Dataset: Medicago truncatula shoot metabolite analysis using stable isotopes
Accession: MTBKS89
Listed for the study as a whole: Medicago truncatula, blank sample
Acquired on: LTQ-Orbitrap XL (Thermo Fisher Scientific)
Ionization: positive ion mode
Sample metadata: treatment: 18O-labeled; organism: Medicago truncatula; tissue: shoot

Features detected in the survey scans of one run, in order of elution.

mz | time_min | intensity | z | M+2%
131.129 | 5.09 | 6.3e6 | - | -
147.113 | 5.17 | 3.7e6 | 1 | 1
133.097 | 5.20 | 1.6e6 | 1 | 3
131.129 | 5.22 | 1.7e7 | 1 | -
132.133 | 5.27 | 1.1e6 | 1 | -
122.925 | 5.27 | 8.6e5 | - | -
114.103 | 5.27 | 8.0e5 | 1 | -
131.129 | 5.30 | 2.0e7 | 1 | -
169.085 | 5.33 | 1.0e6 | 1 | 8
124.923 | 5.38 | 1.2e6 | - | -
294.196 | 5.38 | 1.0e6 | 1 | 5
410.849 | 5.38 | 7.7e5 | - | -
122.925 | 5.40 | 8.4e6 | - | -
122.925 | 5.45 | 1.1e7 | - | -
258.900 | 5.45 | 2.0e6 | - | -
190.912 | 5.48 | 3.7e6 | - | -
164.074 | 5.48 | 2.4e6 | - | -
494.810 | 5.48 | 9.1e5 | 1 | 28
662.734 | 5.48 | 7.8e5 | 1 | 47
578.772 | 5.48 | 7.7e5 | - | -
106.951 | 5.50 | 2.2e6 | - | -
426.823 | 5.50 | 1.8e6 | 1 | 29
342.861 | 5.50 | 1.5e6 | 1 | 22
122.925 | 5.53 | 1.5e7 | 1 | 19
510.784 | 5.53 | 1.7e6 | 1 | 36
594.746 | 5.53 | 1.3e6 | 1 | 44
762.669 | 5.53 | 9.3e5 | 1 | 56
846.631 | 5.53 | 8.5e5 | 1 | 58
206.886 | 5.55 | 8.2e6 | 1 | 22
274.874 | 5.55 | 5.8e6 | 1 | 21
190.912 | 5.55 | 3.8e6 | 1 | 14
358.835 | 5.55 | 3.2e6 | 1 | 30
442.797 | 5.55 | 2.9e6 | 1 | 34
526.758 | 5.55 | 2.7e6 | 1 | 44
610.720 | 5.55 | 1.5e6 | 1 | 50
678.707 | 5.55 | 1.3e6 | 1 | 45
694.681 | 5.55 | 1.1e6 | 1 | 58
778.643 | 5.55 | 9.9e5 | 1 | 57
122.925 | 5.57 | 1.8e7 | 1 | 15
290.848 | 5.57 | 1.0e7 | 1 | 29
164.074 | 5.57 | 3.0e6 | 1 | 5
542.732 | 5.57 | 2.5e6 | 1 | 45
458.771 | 5.57 | 2.4e6 | 1 | 44
374.809 | 5.57 | 2.1e6 | 1 | 36
202.030 | 5.57 | 1.7e6 | 1 | 9
140.011 | 5.57 | 1.6e6 | - | -
626.694 | 5.57 | 8.9e5 | - | -
194.033 | 5.60 | 1.5e6 | - | -
231.989 | 5.60 | 1.1e6 | - | -
315.950 | 5.60 | 7.8e5 | - | -
212.852 | 5.62 | 2.2e6 | - | -
296.814 | 5.62 | 1.8e6 | - | -
174.896 | 5.62 | 1.7e6 | - | -
418.954 | 5.62 | 1.3e6 | - | -
215.054 | 5.62 | 7.2e5 | - | -
175.119 | 5.65 | 1.4e8 | 1 | 1
213.075 | 5.65 | 1.9e7 | 1 | 8
189.160 | 5.65 | 4.9e6 | 1 | -
251.031 | 5.65 | 4.9e6 | - | -
334.992 | 5.65 | 2.0e6 | - | -
177.098 | 5.65 | 1.7e6 | - | -
349.008 | 5.65 | 1.6e6 | - | -
297.036 | 5.65 | 1.6e6 | - | -
196.048 | 5.65 | 1.5e6 | - | -
235.057 | 5.65 | 1.1e6 | - | -
197.101 | 5.65 | 1.0e6 | - | -
349.231 | 5.67 | 1.9e7 | 1 | -
387.187 | 5.67 | 6.8e6 | - | -
523.343 | 5.67 | 6.1e6 | - | -
338.186 | 5.67 | 2.4e6 | - | -
176.116 | 5.67 | 2.4e6 | - | -
447.208 | 5.67 | 2.2e6 | - | -
311.052 | 5.67 | 1.7e6 | - | -
485.164 | 5.67 | 1.3e6 | - | -
156.077 | 5.72 | 2.8e6 | 1 | -
307.173 | 5.72 | 1.9e6 | - | -
108.054 | 5.74 | 1.2e6 | - | -
155.043 | 5.74 | 1.2e6 | - | -
303.070 | 5.74 | 1.1e6 | - | -
173.015 | 5.74 | 7.3e5 | - | -
133.058 | 5.77 | 4.3e6 | 1 | 3
116.034 | 5.77 | 2.0e6 | - | -
133.056 | 5.77 | 1.9e6 | 1 | 7
133.066 | 5.77 | 1.1e6 | - | -
133.061 | 5.80 | 3.4e8 | 1 | 2
134.064 | 5.80 | 1.5e7 | - | -
529.222 | 5.80 | 8.3e6 | 1 | 5
397.168 | 5.80 | 6.3e6 | 1 | 6
793.329 | 5.80 | 3.4e6 | 1 | -
661.275 | 5.80 | 3.4e6 | 1 | 9
925.383 | 5.80 | 3.0e6 | 1 | 10
595.249 | 5.80 | 2.6e6 | 2 | -
134.058 | 5.80 | 2.5e6 | 1 | -
267.119 | 5.80 | 2.2e6 | 1 | -
529.724 | 5.80 | 1.9e6 | 2 | -
727.302 | 5.80 | 1.6e6 | 2 | -
859.356 | 5.80 | 1.5e6 | 2 | -
837.347 | 5.80 | 1.5e6 | 3 | -
881.365 | 5.80 | 1.4e6 | 3 | -
793.664 | 5.80 | 1.2e6 | 3 | -
1057.436 | 5.80 | 1.2e6 | 1 | -
925.717 | 5.80 | 1.1e6 | 3 | -
925.885 | 5.80 | 9.9e5 | 1 | -
991.410 | 5.80 | 9.7e5 | 2 | -
661.777 | 5.80 | 9.7e5 | 2 | -
793.831 | 5.80 | 9.5e5 | - | -
969.401 | 5.80 | 8.7e5 | 3 | -
1057.771 | 5.80 | 7.7e5 | - | -
749.311 | 5.80 | 7.4e5 | 3 | -
133.067 | 5.82 | 1.6e6 | 1 | 8
133.056 | 5.82 | 1.6e6 | 1 | 8
133.054 | 5.82 | 1.5e6 | - | -
133.069 | 5.82 | 1.1e6 | - | -
133.061 | 5.85 | 2.4e8 | 1 | 3
134.045 | 5.85 | 2.8e6 | 1 | 5
578.210 | 5.85 | 1.8e6 | 1 | -
644.237 | 5.85 | 1.3e6 | 2 | -
627.199 | 5.87 | 1.5e6 | 1 | 7
759.253 | 5.87 | 8.9e5 | 1 | 13
495.145 | 5.87 | 8.9e5 | 1 | -
147.076 | 5.90 | 4.0e7 | 1 | 2
130.050 | 5.90 | 6.7e6 | 1 | 2
279.130 | 5.90 | 2.7e6 | 1 | -
184.073 | 5.92 | 2.1e6 | 1 | 4
189.135 | 5.94 | 4.0e6 | - | -
120.066 | 5.94 | 2.5e6 | - | -
265.113 | 5.96 | 4.6e7 | 1 | 4
122.071 | 5.99 | 1.6e6 | 1 | -
144.048 | 5.99 | 8.0e5 | 1 | -
148.061 | 6.01 | 3.4e6 | - | -
134.081 | 6.01 | 7.8e5 | - | -
102.055 | 6.03 | 2.1e6 | 1 | 4
148.061 | 6.05 | 2.1e7 | 1 | 3
104.107 | 6.05 | 1.1e6 | - | -
280.114 | 6.05 | 9.9e5 | 1 | 8
148.061 | 6.10 | 9.4e6 | 1 | 7
133.061 | 6.13 | 8.5e6 | - | -
262.103 | 6.13 | 1.6e6 | 1 | 4
104.107 | 6.15 | 1.2e7 | 1 | -
104.071 | 6.15 | 2.4e6 | 1 | -
270.202 | 6.15 | 7.8e5 | - | -
176.103 | 6.18 | 2.1e6 | 1 | 3
195.087 | 6.18 | 7.6e5 | 1 | 6
104.107 | 6.23 | 4.0e6 | 1 | -
102.055 | 6.23 | 1.1e6 | - | -
117.030 | 6.23 | 9.5e5 | 1 | -
304.162 | 6.26 | 8.0e5 | 1 | -
134.056 | 6.29 | 4.2e6 | 1 | 2
178.065 | 6.29 | 1.2e6 | - | -
133.061 | 6.31 | 6.1e6 | 1 | 4
199.044 | 6.31 | 1.3e6 | - | -
117.030 | 6.31 | 1.0e6 | 1 | -
177.062 | 6.34 | 4.9e7 | 1 | 1
353.117 | 6.34 | 1.4e7 | 1 | 3
134.056 | 6.34 | 7.1e6 | 1 | 1
309.116 | 6.34 | 2.9e6 | 1 | 4
529.172 | 6.34 | 2.1e6 | 1 | 4
705.227 | 6.34 | 1.6e6 | 1 | 7
215.018 | 6.36 | 3.1e6 | 1 | 8
375.099 | 6.36 | 1.2e6 | 1 | 3
177.064 | 6.36 | 9.9e5 | - | -
133.061 | 6.39 | 6.7e6 | 1 | 3
134.056 | 6.39 | 4.8e6 | 1 | 2
199.044 | 6.39 | 1.4e6 | 1 | 2
203.150 | 6.42 | 7.6e5 | 1 | -
121.072 | 6.44 | 1.2e6 | - | -
118.086 | 6.44 | 7.6e5 | - | -
519.179 | 6.50 | 6.2e6 | 1 | 12
475.178 | 6.53 | 5.6e6 | 1 | 11
116.071 | 6.53 | 2.1e6 | - | -
861.295 | 6.53 | 1.7e6 | 1 | 21
817.294 | 6.53 | 8.2e5 | 1 | 22
360.150 | 6.56 | 7.7e6 | 1 | 9
159.051 | 6.56 | 6.0e6 | 1 | 1
325.113 | 6.56 | 2.7e6 | 1 | 8
343.124 | 6.56 | 2.0e6 | 1 | 9
339.115 | 6.56 | 1.6e6 | 1 | 5
702.267 | 6.56 | 1.6e6 | 1 | 17
707.223 | 6.56 | 1.2e6 | 1 | 18
685.241 | 6.56 | 8.5e5 | 1 | 19
723.197 | 6.56 | 8.2e5 | 1 | 16
321.104 | 6.56 | 8.2e5 | 1 | -
1044.384 | 6.56 | 7.9e5 | 1 | 32
116.071 | 6.58 | 8.9e6 | 1 | 2
159.051 | 6.58 | 5.5e6 | 1 | 1
381.080 | 6.58 | 4.1e6 | 1 | 8
365.106 | 6.58 | 2.7e6 | 1 | 8
116.046 | 6.58 | 1.4e6 | - | -
458.188 | 6.58 | 1.3e6 | 1 | 8
134.081 | 6.58 | 1.2e6 | 1 | 6
133.061 | 6.61 | 6.0e6 | - | -
161.092 | 6.61 | 1.3e6 | 1 | -
102.055 | 6.61 | 1.0e6 | - | -
160.097 | 6.61 | 7.6e5 | 1 | 14
302.145 | 6.64 | 2.1e6 | 1 | 10
285.118 | 6.64 | 1.7e6 | 1 | 7
417.172 | 6.64 | 1.3e6 | 1 | 9
323.074 | 6.64 | 1.1e6 | 1 | 8
123.065 | 6.64 | 1.1e6 | - | -
307.100 | 6.64 | 9.5e5 | 1 | 7
175.119 | 6.67 | 7.3e5 | - | -
315.129 | 6.70 | 1.3e6 | 1 | 8
153.076 | 6.70 | 1.1e6 | 1 | -
447.183 | 6.70 | 8.4e5 | 1 | -
222.097 | 6.70 | 7.9e5 | 1 | -
353.085 | 6.70 | 7.2e5 | - | -
337.111 | 6.73 | 7.2e5 | 1 | -
176.092 | 6.79 | 1.1e6 | 1 | -
138.055 | 6.81 | 9.9e7 | 1 | 1
139.058 | 6.81 | 7.4e6 | 1 | 1
275.103 | 6.81 | 6.3e6 | 1 | -
412.151 | 6.81 | 9.5e5 | - | -
138.055 | 6.84 | 9.3e7 | 1 | 1
162.113 | 6.89 | 3.0e6 | 1 | 1
330.140 | 6.89 | 1.2e6 | 1 | 9
263.017 | 6.89 | 1.0e6 | 1 | -
130.086 | 6.91 | 2.8e6 | - | -
191.066 | 6.91 | 8.8e5 | - | -
175.108 | 6.93 | 6.8e6 | 1 | 3
133.061 | 6.93 | 4.1e6 | - | -
247.043 | 6.93 | 1.3e6 | 1 | 13
198.088 | 6.93 | 8.2e5 | 1 | 6
224.059 | 6.93 | 7.5e5 | 1 | 15
138.055 | 6.96 | 7.6e6 | - | -
242.087 | 6.96 | 1.4e6 | 1 | 12
255.098 | 6.96 | 1.0e6 | 1 | -
238.038 | 6.96 | 7.8e5 | 1 | 17
133.061 | 6.99 | 4.7e6 | - | -
193.071 | 7.01 | 3.6e6 | 1 | 10
233.063 | 7.01 | 2.9e6 | 1 | 18
228.108 | 7.01 | 1.7e6 | 1 | 14
249.037 | 7.01 | 1.5e6 | 1 | 15
145.105 | 7.01 | 1.4e6 | 1 | -
147.065 | 7.01 | 9.8e5 | - | -
205.082 | 7.03 | 1.3e6 | - | -
344.155 | 7.03 | 8.2e5 | - | -
287.197 | 7.06 | 1.5e7 | 1 | 1
316.161 | 7.06 | 2.9e6 | 1 | 10
299.134 | 7.06 | 2.8e6 | 1 | 10
225.097 | 7.06 | 2.7e6 | 1 | -
242.124 | 7.06 | 2.5e6 | 1 | 9
137.081 | 7.06 | 2.1e6 | 1 | 5
256.082 | 7.06 | 1.8e6 | 1 | -
202.082 | 7.06 | 1.6e6 | - | -
321.116 | 7.06 | 1.4e6 | 1 | 10
247.079 | 7.06 | 1.1e6 | - | -
337.090 | 7.06 | 9.1e5 | 1 | 17
144.102 | 7.08 | 4.9e7 | 1 | 1
205.082 | 7.08 | 9.9e6 | 1 | 4
302.135 | 7.08 | 9.4e6 | 1 | -
340.124 | 7.08 | 2.6e6 | 1 | 8
130.098 | 7.08 | 2.6e6 | - | -
160.072 | 7.08 | 1.7e6 | - | -
150.078 | 7.08 | 1.7e6 | - | -
189.124 | 7.08 | 1.5e6 | - | -
217.130 | 7.08 | 1.5e6 | - | -
289.187 | 7.08 | 1.3e6 | 1 | -
219.061 | 7.08 | 1.2e6 | - | -
348.071 | 7.08 | 1.2e6 | 1 | 9
170.056 | 7.08 | 1.2e6 | - | -
163.060 | 7.08 | 1.1e6 | 1 | -
282.101 | 7.08 | 9.6e5 | - | -
194.055 | 7.08 | 9.5e5 | - | -
269.123 | 7.08 | 9.1e5 | - | -
118.086 | 7.08 | 8.7e5 | - | -
291.130 | 7.08 | 8.3e5 | - | -
151.060 | 7.08 | 8.1e5 | - | -
286.150 | 7.08 | 7.7e5 | - | -
244.093 | 7.08 | 7.5e5 | - | -
174.076 | 7.08 | 7.3e5 | - | -
332.134 | 7.11 | 4.7e6 | 1 | 5
273.192 | 7.11 | 1.9e6 | 1 | -
118.086 | 7.15 | 2.7e7 | 1 | 2
133.061 | 7.18 | 4.0e6 | - | -
354.176 | 7.18 | 9.8e5 | 1 | 11
158.118 | 7.25 | 3.8e6 | - | -
138.055 | 7.28 | 1.2e6 | - | -
144.102 | 7.31 | 2.5e6 | - | -
158.118 | 7.36 | 4.8e6 | 1 | 1
144.102 | 7.44 | 2.9e6 | - | -
102.055 | 7.44 | 7.3e5 | - | -
144.102 | 7.56 | 3.1e6 | - | -
133.061 | 7.56 | 3.1e6 | - | -
144.102 | 7.62 | 2.7e6 | - | -
118.086 | 7.71 | 9.4e5 | - | -
144.102 | 7.82 | 2.1e6 | - | -
133.061 | 7.88 | 1.9e6 | - | -
150.058 | 7.88 | 8.4e5 | - | -
118.086 | 7.94 | 1.4e6 | - | -
118.086 | 8.05 | 1.2e6 | - | -
150.058 | 8.08 | 1.4e6 | - | -
118.086 | 8.11 | 1.3e6 | - | -
150.059 | 8.14 | 1.3e6 | - | -
205.082 | 8.31 | 1.4e6 | - | -
133.061 | 8.34 | 1.5e6 | - | -
205.082 | 8.74 | 5.3e6 | 1 | 4
133.061 | 8.78 | 1.5e6 | - | -
133.061 | 8.97 | 1.4e6 | - | -
133.061 | 9.72 | 1.2e6 | - | -
302.135 | 9.75 | 2.4e6 | 1 | 2
146.093 | 9.77 | 4.1e6 | 1 | 2
136.062 | 9.80 | 7.6e5 | - | -
150.058 | 9.83 | 1.2e7 | 1 | 7
136.062 | 9.83 | 7.7e6 | 1 | -
133.032 | 9.83 | 1.2e6 | - | -
348.071 | 9.83 | 7.4e5 | - | -
217.130 | 9.83 | 7.3e5 | - | -
254.124 | 9.86 | 1.3e6 | - | -
259.079 | 9.86 | 9.0e5 | 1 | 11
316.161 | 9.86 | 8.2e5 | - | -
163.060 | 9.86 | 7.3e5 | - | -
159.121 | 9.86 | 7.2e5 | - | -
226.129 | 9.92 | 1.4e6 | - | -
228.076 | 9.92 | 8.4e5 | 2 | -
209.102 | 9.95 | 1.1e6 | - | -
133.061 | 9.98 | 1.0e6 | - | -
215.016 | 10.01 | 1.4e6 | 1 | 5
210.061 | 10.01 | 1.3e6 | 1 | 5
163.060 | 10.01 | 8.2e5 | - | -
133.061 | 10.05 | 9.6e5 | - | -
261.095 | 10.21 | 9.7e5 | 1 | 9
256.139 | 10.21 | 8.3e5 | 1 | 9
239.113 | 10.24 | 8.5e5 | 1 | 8
205.082 | 10.42 | 1.3e7 | 1 | 4
332.134 | 10.62 | 2.1e6 | 1 | 5
133.061 | 10.78 | 7.3e5 | - | -
226.129 | 10.94 | 4.8e6 | 1 | 7
209.102 | 10.94 | 4.0e6 | 1 | 6
439.179 | 10.94 | 2.6e6 | 1 | 11
231.084 | 10.97 | 7.5e6 | 1 | 7
436.171 | 10.97 | 4.2e6 | 2 | -
332.123 | 10.97 | 2.8e6 | 2 | -
163.060 | 10.97 | 2.4e6 | 1 | 5
145.050 | 10.97 | 1.3e6 | 1 | 4
540.218 | 10.97 | 1.0e6 | 2 | -
228.076 | 11.00 | 1.7e6 | 1 | 3
132.102 | 11.74 | 3.3e6 | 1 | -
223.096 | 11.84 | 1.8e6 | 1 | 2
312.129 | 11.87 | 9.0e5 | 1 | 11
284.124 | 11.87 | 8.5e5 | 1 | 4
133.061 | 11.93 | 7.6e5 | - | -
132.102 | 11.97 | 2.4e7 | 1 | 2
133.105 | 11.97 | 1.6e6 | 1 | -
388.182 | 11.97 | 8.8e5 | 1 | 8
132.102 | 12.00 | 1.8e7 | 1 | 2
328.124 | 12.20 | 1.9e6 | 1 | 8
333.079 | 12.20 | 8.8e5 | - | -
132.102 | 12.36 | 3.3e6 | - | -
315.093 | 12.36 | 1.6e6 | 2 | -
314.091 | 12.36 | 1.5e6 | 2 | -
182.081 | 12.39 | 1.6e6 | 1 | 5
388.135 | 12.45 | 1.2e6 | 1 | 8
132.102 | 12.48 | 1.8e7 | 1 | 1
132.102 | 12.55 | 1.5e7 | 1 | 1
133.105 | 12.55 | 1.2e6 | 1 | -
328.124 | 12.71 | 5.4e6 | 1 | 10
333.079 | 12.71 | 2.6e6 | 1 | 9
311.097 | 12.71 | 1.7e6 | 1 | 9
293.087 | 12.71 | 1.4e6 | 1 | 7
275.076 | 12.71 | 1.0e6 | 1 | 6
268.104 | 12.77 | 3.9e6 | 1 | 5
253.128 | 12.87 | 1.0e6 | 1 | 14
270.155 | 12.87 | 9.9e5 | 1 | 15
275.110 | 12.90 | 8.5e5 | 1 | 16
321.099 | 12.93 | 3.1e6 | 2 | -
322.101 | 12.93 | 8.5e5 | 2 | -
284.099 | 13.03 | 7.3e5 | 1 | 6
203.082 | 13.26 | 8.5e5 | 1 | 3
223.096 | 13.32 | 4.2e6 | 1 | 2
418.135 | 13.32 | 1.4e6 | 1 | 11
221.092 | 13.32 | 1.2e6 | 1 | 4
306.101 | 13.41 | 1.8e7 | 1 | 5
133.061 | 13.41 | 7.2e5 | - | -
267.144 | 13.63 | 8.6e5 | 1 | 14
289.126 | 13.66 | 1.0e6 | 1 | 12
287.110 | 13.66 | 7.6e5 | 1 | 15
242.091 | 13.69 | 1.9e6 | 2 | -
353.147 | 13.69 | 1.8e6 | 2 | -
464.202 | 13.69 | 1.5e6 | 2 | -
240.144 | 13.69 | 8.5e5 | 1 | 6
245.100 | 13.72 | 2.5e6 | 1 | 6
223.118 | 13.72 | 1.2e6 | 1 | 6
163.060 | 13.72 | 7.4e5 | 1 | 5
342.141 | 13.79 | 2.9e6 | 1 | 4
328.197 | 13.89 | 7.7e5 | 1 | 6
322.113 | 14.35 | 1.3e6 | 1 | 6
308.134 | 14.49 | 1.3e6 | 1 | 4
313.090 | 14.49 | 9.5e5 | 1 | 4
167.090 | 14.73 | 1.3e6 | - | -
564.266 | 14.79 | 1.0e6 | 1 | -
121.084 | 14.79 | 9.8e5 | 1 | -
166.086 | 14.82 | 1.1e8 | 1 | 1
167.090 | 14.82 | 1.1e7 | 1 | 1
331.166 | 14.82 | 8.3e5 | 1 | -
166.086 | 14.85 | 8.6e7 | 1 | 1
120.081 | 14.85 | 1.4e7 | 1 | -
460.182 | 14.85 | 4.3e6 | 1 | 13
317.085 | 14.91 | 1.7e6 | 1 | 12
361.163 | 14.91 | 7.2e5 | 1 | 4
312.129 | 14.94 | 3.6e6 | 1 | 12
